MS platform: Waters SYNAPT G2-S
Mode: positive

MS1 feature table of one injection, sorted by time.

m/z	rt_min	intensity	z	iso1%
843.676	18.49	3.9e2	-	-
833.733	18.49	3.9e2	-	-
475.002	18.49	3.3e2	-	-
230.140	18.49	3.1e2	-	-
125.071	18.55	1.2e3	-	-
835.748	18.55	6.5e2	-	-
135.080	18.55	5.3e2	-	-
782.710	18.55	4.8e2	-	-
320.294	18.55	4.2e2	-	-
193.170	18.55	4.0e2	-	-
153.102	18.55	3.8e2	-	-
549.482	18.55	2.9e2	-	-
125.108	18.61	8.3e2	-	-
705.137	18.61	7.6e2	-	-
681.487	18.61	7.3e2	-	-
849.766	18.61	7.0e2	-	-
101.060	18.61	4.0e2	-	-
700.558	18.61	3.3e2	-	-
283.174	18.69	9.6e2	-	-
226.144	18.69	6.0e2	-	-
292.190	18.69	5.5e2	-	-
376.355	18.69	3.8e2	-	-
239.176	18.69	3.5e2	-	-
513.415	18.69	3.1e2	-	-
805.239	18.69	2.8e2	-	-
723.508	18.75	8.1e2	-	-
838.241	18.75	6.9e2	-	-
371.100	18.75	6.8e2	-	-
837.764	18.75	6.7e2	-	-
170.165	18.75	4.5e2	-	-
607.391	18.75	4.2e2	-	-
784.483	18.75	2.8e2	-	-
732.546	18.75	2.4e2	-	-
780.152	18.83	1.0e3	-	-
824.766	18.83	9.7e2	-	-
614.188	18.83	9.2e2	-	-
836.757	18.83	6.4e2	-	-
432.281	18.83	5.8e2	-	-
268.978	18.83	5.3e2	-	-
166.109	18.83	5.1e2	-	-
808.736	18.83	4.8e2	-	-
797.745	18.83	4.1e2	-	-
315.180	18.83	3.4e2	-	-
215.127	18.83	3.3e2	-	-
792.664	18.83	2.8e2	-	-
693.176	18.88	8.7e2	-	-
608.384	18.88	5.7e2	-	-
678.473	18.88	4.6e2	-	-
614.479	18.88	4.4e2	-	-
644.492	18.88	4.2e2	-	-
251.176	18.88	3.6e2	-	-
349.327	18.88	3.0e2	-	-
635.485	18.88	3.0e2	-	-
399.249	18.96	8.2e2	-	-
690.188	18.96	4.6e2	-	-
835.741	18.96	4.4e2	-	-
324.325	18.96	4.2e2	-	-
696.434	18.96	3.7e2	-	-
325.211	18.96	3.6e2	-	-
495.265	18.96	3.5e2	-	-
672.526	18.96	2.9e2	-	-
496.419	18.96	2.9e2	-	-
523.470	18.96	2.8e2	-	-
182.190	19.02	9.9e2	-	-
845.699	19.02	5.6e2	-	-
710.215	19.02	4.7e2	-	-
788.608	19.02	4.7e2	-	-
499.152	19.02	4.0e2	-	-
728.220	19.02	3.9e2	-	-
373.059	19.02	3.9e2	-	-
290.173	19.02	3.9e2	-	-
355.221	19.02	3.6e2	-	-
459.284	19.02	3.4e2	-	-
837.752	19.02	3.3e2	-	-
124.113	19.02	3.2e2	-	-
797.725	19.02	3.0e2	-	-
418.030	19.02	2.7e2	-	-
746.554	19.02	2.5e2	-	-
369.123	19.02	2.3e2	-	-
487.505	19.08	8.5e2	-	-
227.184	19.08	8.2e2	-	-
313.320	19.08	6.1e2	-	-
280.192	19.08	4.8e2	-	-
680.483	19.08	4.0e2	-	-
167.118	19.08	3.5e2	-	-
694.184	19.08	3.1e2	-	-
844.682	19.08	2.6e2	-	-
539.164	19.16	8.4e2	-	-
556.440	19.16	7.3e2	-	-
794.718	19.16	6.0e2	-	-
137.097	19.16	3.9e2	-	-
709.126	19.16	3.7e2	-	-
235.179	19.16	3.3e2	-	-
551.638	19.22	8.0e2	-	-
227.182	19.22	6.5e2	-	-
294.209	19.22	4.9e2	-	-
174.090	19.22	4.9e2	-	-
184.181	19.22	4.6e2	-	-
658.512	19.22	3.7e2	-	-
740.464	19.22	3.2e2	-	-
327.966	19.22	3.1e2	-	-
342.021	19.30	5.4e2	-	-
611.360	19.30	4.4e2	-	-
512.409	19.30	4.3e2	-	-
825.771	19.30	4.3e2	-	-
782.721	19.30	4.1e2	-	-
299.162	19.30	4.0e2	-	-
371.326	19.30	3.9e2	-	-
324.987	19.30	3.6e2	-	-
224.176	19.30	3.6e2	-	-
285.289	19.30	3.5e2	-	-
461.195	19.30	3.2e2	-	-
482.402	19.30	3.0e2	-	-
108.069	19.30	2.6e2	-	-
707.130	19.36	9.2e2	-	-
175.133	19.36	7.2e2	-	-
608.387	19.36	7.0e2	-	-
631.115	19.36	5.7e2	-	-
526.431	19.36	4.9e2	-	-
584.471	19.44	3.5e2	-	-
520.137	19.44	3.5e2	-	-
780.701	19.44	3.2e2	-	-
170.118	19.44	3.1e2	-	-
805.234	19.49	3.7e2	-	-
296.293	19.49	3.1e2	-	-
665.416	19.49	2.8e2	-	-
847.746	19.49	2.4e2	-	-
250.190	19.55	5.3e2	-	-
546.399	19.55	4.4e2	-	-
241.235	19.55	3.9e2	-	-
188.128	19.55	3.3e2	-	-
787.615	19.55	3.2e2	-	-
391.340	19.55	2.4e2	-	-
549.487	19.55	2.2e2	-	-
459.279	19.63	5.0e2	-	-
848.767	19.63	4.0e2	-	-
615.175	19.63	3.9e2	-	-
311.269	19.63	3.8e2	-	-
318.277	19.63	3.7e2	-	-
516.539	19.63	3.4e2	-	-
158.191	19.63	3.2e2	-	-
836.249	19.69	8.0e2	-	-
728.222	19.69	7.5e2	1	43
708.127	19.69	7.0e2	-	-
341.352	19.69	6.8e2	-	-
407.335	19.69	5.8e2	-	-
706.120	19.69	5.4e2	-	-
415.252	19.69	5.4e2	-	-
796.740	19.69	5.1e2	-	-
307.202	19.69	5.1e2	-	-
564.354	19.69	4.2e2	-	-
265.019	19.69	3.2e2	-	-
427.390	19.69	2.9e2	-	-
441.317	19.69	2.7e2	-	-
782.136	19.77	5.2e2	-	-
274.170	19.77	4.9e2	-	-
315.176	19.77	4.4e2	-	-
224.127	19.77	4.3e2	-	-
711.211	19.77	4.1e2	-	-
564.364	19.77	3.6e2	-	-
165.138	19.77	3.4e2	-	-
137.108	19.77	3.0e2	-	-
607.389	19.77	2.8e2	-	-
362.368	19.83	5.6e2	-	-
750.518	19.83	3.0e2	-	-
837.246	19.91	6.1e2	-	-
271.152	19.91	5.6e2	-	-
129.103	19.91	5.4e2	-	-
104.108	19.91	4.4e2	-	-
388.255	19.91	3.7e2	-	-
451.362	19.91	3.3e2	-	-
193.170	19.91	3.1e2	-	-
380.289	19.91	3.0e2	-	-
728.598	19.91	3.0e2	-	-
577.125	19.91	3.0e2	-	-
494.410	19.91	2.8e2	-	-
727.234	19.97	7.5e2	-	-
363.309	19.97	7.0e2	-	-
538.171	19.97	4.7e2	-	-
335.167	19.97	4.1e2	-	-
294.208	19.97	3.8e2	-	-
340.392	19.97	2.3e2	-	-
723.514	20.02	7.9e2	-	-
533.340	20.02	6.0e2	-	-
552.634	20.02	4.0e2	-	-
292.190	20.02	3.7e2	-	-
132.056	20.02	2.2e2	-	-
752.217	20.10	4.4e2	-	-
297.217	20.10	4.3e2	-	-
694.185	20.10	3.2e2	-	-
680.475	20.10	3.2e2	-	-
401.264	20.10	3.1e2	-	-
520.330	20.16	5.7e2	-	-
191.055	20.16	4.3e2	-	-
805.239	20.16	4.3e2	-	-
413.265	20.16	4.2e2	-	-
371.100	20.16	3.4e2	-	-
768.704	20.16	3.4e2	-	-
509.363	20.16	2.9e2	-	-
331.150	20.16	2.7e2	-	-
